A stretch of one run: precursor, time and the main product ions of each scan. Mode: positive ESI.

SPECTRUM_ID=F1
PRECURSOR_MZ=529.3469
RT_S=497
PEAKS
221.1499|17
516.3144|19
529.3421|100

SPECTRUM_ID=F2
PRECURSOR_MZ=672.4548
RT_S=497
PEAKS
89.0634|2
133.0910|3
144.0823|1
166.0960|1
177.1186|2
188.1085|1
289.1699|1
333.1998|1
672.4550|100

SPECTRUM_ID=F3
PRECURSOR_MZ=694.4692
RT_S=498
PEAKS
89.0643|2
124.0838|1
133.0896|2
144.0807|1
166.0962|4
177.1188|4
184.0803|12
185.0852|1
188.1090|1
221.1520|1
282.2904|1
289.1721|2
333.2000|1
377.2258|1
538.5019|1
554.4802|1
650.4420|1
650.9403|2
691.4279|1
691.5206|18
692.5220|7
694.4686|100

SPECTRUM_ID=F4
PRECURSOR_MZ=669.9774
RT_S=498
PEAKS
85.1026|22
89.0621|47
117.0958|15
133.0911|100
144.0813|49
166.0958|36
177.1187|56
178.1218|11
188.1093|22
210.1231|11
221.1458|30
225.2682|13
289.1734|14
311.3024|16
331.1830|11
333.1966|15
339.3002|18
375.2179|9
393.2210|9
419.2378|9
463.2730|12
657.3843|15

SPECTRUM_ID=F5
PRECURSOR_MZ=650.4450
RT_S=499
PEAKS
89.0637|1
133.0911|2
144.0820|1
166.0950|2
177.1176|1
188.1111|1
221.1455|1
289.1731|1
333.1976|1
337.2806|2
339.2982|4
377.2273|1
647.4937|1
648.4926|1
650.4412|100

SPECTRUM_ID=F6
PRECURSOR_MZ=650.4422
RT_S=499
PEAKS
89.0631|1
133.0899|2
144.0824|2
166.0955|1
177.1189|1
188.1094|1
221.1456|1
289.1749|1
333.1977|1
337.2850|1
339.2989|2
647.4894|7
648.4932|3
650.4413|100

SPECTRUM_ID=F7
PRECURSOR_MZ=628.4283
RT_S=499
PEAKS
89.0630|2
133.0906|3
144.0819|1
166.0949|1
177.1181|2
188.1087|1
333.1990|1
628.4277|100

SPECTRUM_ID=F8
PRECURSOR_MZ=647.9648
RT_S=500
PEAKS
89.0633|33
133.0916|100
144.0822|20
146.0996|17
166.0969|15
177.1167|22
221.1430|12
289.1696|14
333.1952|12
375.2181|11
606.4055|21
607.4188|11
645.4573|16
646.4020|11

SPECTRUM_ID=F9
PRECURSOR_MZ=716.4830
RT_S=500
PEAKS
184.0795|100
339.2989|6
716.4817|26

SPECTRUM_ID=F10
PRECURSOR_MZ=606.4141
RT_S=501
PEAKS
89.0635|1
133.0900|2
144.0826|2
166.0964|1
177.1192|1
221.1451|1
289.1732|1
333.1976|1
603.4636|10
604.4659|4
606.4139|100

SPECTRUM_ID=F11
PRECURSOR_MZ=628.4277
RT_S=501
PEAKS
89.0631|3
121.0163|1
124.0832|2
133.0898|9
144.0828|3
166.0923|1
177.1190|2
295.2090|1
301.2199|4
355.3117|2
628.4274|100

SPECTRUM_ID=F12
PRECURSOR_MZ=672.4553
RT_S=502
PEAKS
89.0639|1
133.0918|2
140.0722|1
144.0806|2
177.1185|1
188.1057|1
210.1219|1
333.1950|1
377.2258|1
421.2536|1
672.4555|100

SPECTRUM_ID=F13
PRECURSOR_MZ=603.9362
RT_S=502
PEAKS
85.1045|28
89.0628|63
133.0905|100
140.0752|13
144.0808|50
166.0961|37
175.1027|22
177.1161|55
181.0926|13
184.0798|27
188.1068|19
253.1490|13
258.1151|13
289.1692|23
333.1956|19
419.2309|15
569.3253|15
601.4702|16

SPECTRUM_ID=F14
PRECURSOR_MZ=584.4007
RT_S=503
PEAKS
85.1061|1
89.0627|1
133.0913|2
144.0840|1
166.0958|1
177.1168|2
188.1099|1
289.1738|1
397.3839|1
525.3033|1
565.4046|1
581.3916|1
584.4014|100

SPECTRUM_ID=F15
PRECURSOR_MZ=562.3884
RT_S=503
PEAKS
89.0634|2
133.0909|2
144.0827|1
166.0951|1
177.1174|1
525.3035|1
559.1501|7
559.4366|16
560.1494|6
560.4406|7
562.3873|100

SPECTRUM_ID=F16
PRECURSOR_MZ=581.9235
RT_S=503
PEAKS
89.0630|87
102.0724|27
124.0857|28
133.0913|100
144.0837|41
166.0970|32
177.1189|35
221.1451|22
333.1935|23
334.2081|21
540.3923|22

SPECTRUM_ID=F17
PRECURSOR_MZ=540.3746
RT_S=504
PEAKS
89.0634|2
104.1112|4
133.0914|2
144.0823|1
177.1189|2
184.0800|4
221.1472|1
223.0711|1
225.0501|1
267.0110|1
285.0204|1
289.1748|1
299.0739|1
333.1986|1
355.0833|1
525.3120|1
538.4415|3
540.3743|100

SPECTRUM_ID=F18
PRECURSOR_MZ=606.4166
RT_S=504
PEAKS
89.0638|1
133.0908|2
144.0836|2
177.1194|2
377.2281|1
540.3749|1
540.8742|1
603.4580|1
606.4153|100

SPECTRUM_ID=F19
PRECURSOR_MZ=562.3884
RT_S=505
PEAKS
89.0650|2
102.0695|1
104.1094|3
133.0906|4
177.1188|3
289.1686|1
501.3038|1
501.3520|4
502.3529|2
559.1509|15
559.4348|12
560.1510|10
560.4473|6
560.5356|1
562.3883|100

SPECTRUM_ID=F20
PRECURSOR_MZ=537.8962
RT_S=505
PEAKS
71.0894|7
86.1012|14
89.0632|27
102.0698|8
104.1119|100
125.0048|22
133.0924|28
144.0825|31
166.0954|13
177.1188|22
184.0810|83
185.0816|10
221.1466|16
223.0737|13
289.1727|13
355.0799|14
357.0833|8
397.3867|14
398.3880|10
481.2713|10
525.3077|10
535.3038|8

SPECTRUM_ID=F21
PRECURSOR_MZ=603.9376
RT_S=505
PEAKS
89.0633|58
133.0908|100
138.0602|86
144.0796|51
168.0704|25
177.1204|59
184.0798|64
188.1102|23
204.0941|17
210.1265|24
236.2467|75
237.2474|18
264.2802|67
331.2370|16
333.2006|18
375.2158|21
377.2338|41
465.4142|24
518.3641|18
540.3725|20
601.4376|16

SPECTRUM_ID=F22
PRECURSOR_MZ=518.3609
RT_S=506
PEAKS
85.1058|1
89.0643|1
133.0917|3
166.0988|1
177.1222|1
221.1494|1
289.1720|1
333.2010|1
375.2103|1
481.2730|1
515.4117|7
516.4130|3
518.3611|100

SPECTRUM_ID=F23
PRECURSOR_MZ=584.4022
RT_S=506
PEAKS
89.0632|2
133.0907|1
144.0826|1
166.0970|1
177.1186|1
333.1992|1
377.2302|1
421.2559|1
518.3586|1
584.4020|100

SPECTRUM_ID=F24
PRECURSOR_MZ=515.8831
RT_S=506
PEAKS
85.1049|20
89.0628|52
133.0927|100
144.0831|56
162.0798|24
166.0949|40
177.1214|80
188.1115|30
264.2791|79
289.1765|26
369.3626|21
481.2790|35

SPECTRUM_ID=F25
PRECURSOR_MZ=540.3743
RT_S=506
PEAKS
73.0331|1
86.0999|2
89.0635|3
104.1107|17
105.1150|1
124.0880|1
125.0051|3
133.0920|3
144.0827|1
146.0971|1
166.0954|1
177.1188|3
184.0794|14
282.2853|1
366.3870|2
377.2249|2
397.3819|11
398.3806|2
421.2523|1
538.4429|12
538.5397|1
540.3748|100

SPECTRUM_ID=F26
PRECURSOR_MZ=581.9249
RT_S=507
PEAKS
89.0656|44
133.0906|100
177.1225|56
333.2035|50
377.2353|53
465.2585|55
496.3475|41
518.3585|50

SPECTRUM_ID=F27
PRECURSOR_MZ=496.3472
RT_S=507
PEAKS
89.0631|3
133.0907|2
140.0737|4
164.9339|1
177.1163|2
221.1477|1
333.2019|1
381.3132|2
419.2410|1
481.2787|2
493.3387|2
496.3460|100

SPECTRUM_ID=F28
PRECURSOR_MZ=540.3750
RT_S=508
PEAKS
89.0640|1
104.1113|4
125.0055|1
133.0916|3
144.0822|1
177.1182|1
184.0793|3
221.1474|1
333.2014|1
377.2253|1
397.3814|1
421.2622|1
525.3062|1
538.4399|3
540.3746|100

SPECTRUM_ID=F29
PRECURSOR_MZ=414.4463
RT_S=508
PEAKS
81.0724|5
109.1062|9
352.4066|10
366.4229|50
367.4267|10
378.4230|17
379.4220|6
396.4345|100
397.4363|38
398.4400|9
414.4449|7

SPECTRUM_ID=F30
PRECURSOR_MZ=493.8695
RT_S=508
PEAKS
85.1060|13
89.0641|33
133.0901|37
140.0743|100
177.1163|10
184.0809|10
184.9574|21
186.9546|36
491.3803|15
491.4203|20

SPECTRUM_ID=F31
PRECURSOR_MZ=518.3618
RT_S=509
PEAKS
89.0637|1
133.0914|2
144.0833|1
177.1185|2
188.1095|1
237.1172|1
333.2016|1
377.2292|1
463.2833|1
481.2783|1
515.3885|1
515.8507|1
516.3513|1
518.3619|100

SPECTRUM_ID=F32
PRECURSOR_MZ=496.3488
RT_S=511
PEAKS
71.0881|1
89.0643|4
133.0899|2
144.0803|1
177.1197|1
221.1475|1
333.1971|1
334.2036|1
377.2286|2
435.2465|1
437.2589|1
481.2861|3
496.3476|100

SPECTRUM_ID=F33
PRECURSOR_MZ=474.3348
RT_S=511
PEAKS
89.0641|3
133.0888|2
135.1208|1
177.1205|1
333.2052|2
377.2384|2
421.2590|1
437.2490|2
474.3345|100

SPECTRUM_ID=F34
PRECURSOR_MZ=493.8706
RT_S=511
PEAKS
89.0630|100
184.8964|77
377.2277|100

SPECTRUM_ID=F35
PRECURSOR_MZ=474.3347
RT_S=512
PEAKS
95.0895|6
474.3347|100

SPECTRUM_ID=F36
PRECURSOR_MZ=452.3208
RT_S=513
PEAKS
123.1210|8
137.1367|6
168.9905|6
184.9590|11
186.9568|10
449.2113|7
452.3207|100

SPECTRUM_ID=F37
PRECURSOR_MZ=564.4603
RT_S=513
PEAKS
86.1007|10
104.1119|100
105.1154|7
112.0557|6
125.0053|6
184.0816|60
282.2913|5
339.2625|5
341.3164|10
433.2620|7
562.4390|7
564.4603|72

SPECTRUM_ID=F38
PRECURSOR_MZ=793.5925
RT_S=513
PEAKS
80.9515|4
184.0808|100
185.0842|10
186.0863|4
435.3256|4
605.5726|25
606.5754|12
735.5521|7
737.5710|4
793.5933|68

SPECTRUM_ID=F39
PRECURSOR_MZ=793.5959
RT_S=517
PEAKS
146.9880|5
184.0812|100
185.0839|10
186.0884|5
605.5711|34
606.5730|14
735.5592|8
737.5738|5
793.5969|71

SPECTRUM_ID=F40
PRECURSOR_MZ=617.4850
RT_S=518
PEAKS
123.0477|1
133.0930|1
245.9479|1
269.9510|1
274.9392|1
287.9554|1
289.9590|1
291.9516|1
305.9684|1
331.9654|1
351.9749|1
393.9865|3
413.9879|1
415.9976|1
456.0096|1
476.0099|3
478.0046|3
479.4348|1
480.4681|1
540.0283|7
558.0424|3
617.4849|100

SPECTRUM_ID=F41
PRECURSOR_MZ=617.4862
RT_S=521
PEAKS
331.9669|2
351.9821|1
393.9886|1
413.9881|1
415.9915|1
456.0014|1
476.0107|2
478.0084|3
479.4334|1
540.0287|5
558.0488|1
615.4830|1
615.6033|2
617.4862|100

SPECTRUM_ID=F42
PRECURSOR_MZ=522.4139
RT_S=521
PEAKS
155.0176|6
350.3939|100
351.3976|22
368.4066|26
369.4055|4
448.3748|4
504.4052|12
522.4128|13

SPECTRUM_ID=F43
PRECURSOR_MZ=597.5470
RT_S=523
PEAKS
70.0693|6
113.0750|4
115.0915|100
116.0737|9
121.1068|6
141.0711|6
159.0836|7
223.2128|5
295.2906|5
319.2890|17
320.2922|5
337.2995|58
338.2850|29
339.2893|12
355.3096|24
356.3128|16
357.3281|10
373.3213|7
579.5313|5
597.5446|31

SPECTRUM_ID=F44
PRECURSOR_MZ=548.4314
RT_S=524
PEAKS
155.0178|7
376.4109|100
377.4142|36
394.4220|31
395.4245|10
474.3910|10
475.3892|4
530.4175|13
548.4307|26

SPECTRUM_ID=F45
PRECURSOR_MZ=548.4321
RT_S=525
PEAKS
155.0168|8
376.4110|100
377.4145|30
378.4152|6
394.4220|31
395.4265|11
474.3959|7
530.4206|8
548.4316|19

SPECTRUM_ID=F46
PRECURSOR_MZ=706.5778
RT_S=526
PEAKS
184.0835|93
244.2373|15
252.2774|7
254.2596|10
264.2815|28
265.2641|17
272.2737|6
282.2920|85
283.2979|22
300.3034|22
318.3131|7
339.3036|7
491.4940|7
508.4941|18
509.4925|14
510.5027|6
526.5089|100
527.5112|57
528.5204|12
544.5203|34
545.5262|14
592.3940|8

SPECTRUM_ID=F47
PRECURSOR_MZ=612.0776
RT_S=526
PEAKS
84.0861|31
129.1086|100
130.0932|30
147.1206|31
155.0877|6
209.2022|18
221.1496|5
292.2795|9
319.2918|7
322.3307|7
323.3282|6
337.3004|27
338.2915|11
355.3099|81
356.3145|21
373.3242|40
374.3253|13
385.3608|12
386.3671|6
467.4212|10
468.4365|16
612.0768|45

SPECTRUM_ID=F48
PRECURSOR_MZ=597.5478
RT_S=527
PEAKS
70.0692|9
115.0924|100
116.0763|16
116.0950|6
133.1035|10
141.0733|5
159.0844|6
209.2001|14
305.2727|15
306.2766|5
323.2847|51
324.2720|28
325.2730|6
341.2958|43
342.2972|10
359.3070|10
371.3441|9
579.5347|5
597.5473|40

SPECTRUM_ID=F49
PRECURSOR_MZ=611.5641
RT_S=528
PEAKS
84.0860|23
115.0912|5
129.1083|79
130.0925|19
147.1212|36
173.1000|11
209.2011|14
319.2853|7
322.3248|11
337.2992|21
338.2920|8
355.3126|65
356.3141|17
373.3223|26
374.3265|11
385.3604|16
386.3594|8
467.4266|9
468.4282|7
553.3866|6
568.3875|10
611.5630|100

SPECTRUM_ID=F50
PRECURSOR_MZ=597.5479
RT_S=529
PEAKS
70.0693|9
115.0925|100
116.0767|18
116.0943|6
133.1038|8
141.0732|4
159.0843|7
209.2002|13
305.2737|15
323.2849|47
324.2710|25
325.2728|6
341.2962|39
342.2972|9
359.3082|9
371.3444|10
597.5465|32

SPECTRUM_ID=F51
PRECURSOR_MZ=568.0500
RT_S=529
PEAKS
89.0627|3
133.0936|5
144.0826|7
166.0947|2
177.1232|3
178.1246|2
184.9004|2
333.2019|3
377.2313|5
421.2639|2
527.3752|6
529.3947|2
559.4260|2
565.4705|4
568.0495|100

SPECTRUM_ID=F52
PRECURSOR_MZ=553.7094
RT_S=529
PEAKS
89.0644|5
133.0933|6
166.0976|3
298.3626|3
377.2328|2
525.3102|2
550.6540|39
551.6575|32
553.7093|100

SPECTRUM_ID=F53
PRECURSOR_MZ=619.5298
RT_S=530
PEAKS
126.0615|10
137.0756|56
138.0631|53
144.0732|10
204.0963|9
252.2816|18
264.2817|62
351.9811|11
393.9871|15
413.9968|20
415.9907|13
456.0091|26
476.0133|35
478.0122|44
505.4467|12
518.5239|15
536.5270|9
540.0287|100
541.0317|15
558.0444|31
617.4935|14
619.5311|82

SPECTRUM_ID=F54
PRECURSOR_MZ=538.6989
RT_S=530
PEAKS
85.0353|2
89.0641|4
104.1128|2
133.0927|5
166.0991|3
184.8980|2
188.1141|2
221.1508|2
256.2726|2
282.2966|3
289.1774|2
299.3221|2
333.2043|4
443.3128|2
483.3804|2
525.3239|2
536.5674|2
538.6984|100

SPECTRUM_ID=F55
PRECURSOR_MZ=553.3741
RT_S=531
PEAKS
550.6535|100
551.6585|51
553.3756|23

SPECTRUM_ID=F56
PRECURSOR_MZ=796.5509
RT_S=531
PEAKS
89.0650|3
133.0920|2
146.9888|3
177.1222|2
184.0828|34
195.0131|4
589.5834|1
735.5593|4
737.5750|1
794.6336|3
796.5526|100

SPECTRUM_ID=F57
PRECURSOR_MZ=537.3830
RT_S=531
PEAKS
89.0640|89
144.0836|60
256.2745|64
282.2929|100
299.3243|69
333.2104|45
421.2627|41

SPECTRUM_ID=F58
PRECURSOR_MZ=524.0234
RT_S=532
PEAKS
71.0912|6
89.0632|4
133.0932|8
144.0765|5
250.2646|9
280.2808|15
298.2954|4
377.2337|5
522.4369|4
524.0218|100

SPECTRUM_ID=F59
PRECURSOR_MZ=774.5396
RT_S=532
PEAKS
184.0828|100
185.0860|6
772.6533|6
774.5386|27

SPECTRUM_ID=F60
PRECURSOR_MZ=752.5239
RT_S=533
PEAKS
89.0661|1
133.0922|1
144.0842|1
166.0993|1
177.1199|1
184.0829|6
185.0871|2
186.0894|1
210.1267|1
377.2349|1
579.5652|1
608.5844|1
750.0450|1
752.5253|100

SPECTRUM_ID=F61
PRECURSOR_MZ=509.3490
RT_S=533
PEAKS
95.0903|7
184.8996|6
228.2471|7
256.2770|100
257.2792|14
283.2765|91
284.2813|12
311.3126|9
509.3441|42

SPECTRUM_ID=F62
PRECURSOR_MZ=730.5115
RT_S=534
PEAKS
89.0647|1
133.0933|1
144.0849|1
166.0977|1
177.1208|1
184.0822|6
188.1132|1
221.1481|1
333.2060|1
589.5811|1
730.5118|100

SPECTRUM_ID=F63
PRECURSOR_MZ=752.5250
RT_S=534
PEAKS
133.0922|3
184.0825|42
185.0854|9
186.0877|4
363.3090|2
579.5631|4
607.5894|5
608.5908|2
708.9965|2
709.4203|3
749.6564|5
752.5261|100

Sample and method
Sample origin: Homo sapiens
Acquired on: maXis
Preparation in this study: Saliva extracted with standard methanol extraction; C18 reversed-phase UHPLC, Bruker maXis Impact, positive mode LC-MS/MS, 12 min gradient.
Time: time point 1
Treatment: before tooth brushing
Extract: methanol
Material: saliva
Project: SEED - Saliva Metabolomics
Repository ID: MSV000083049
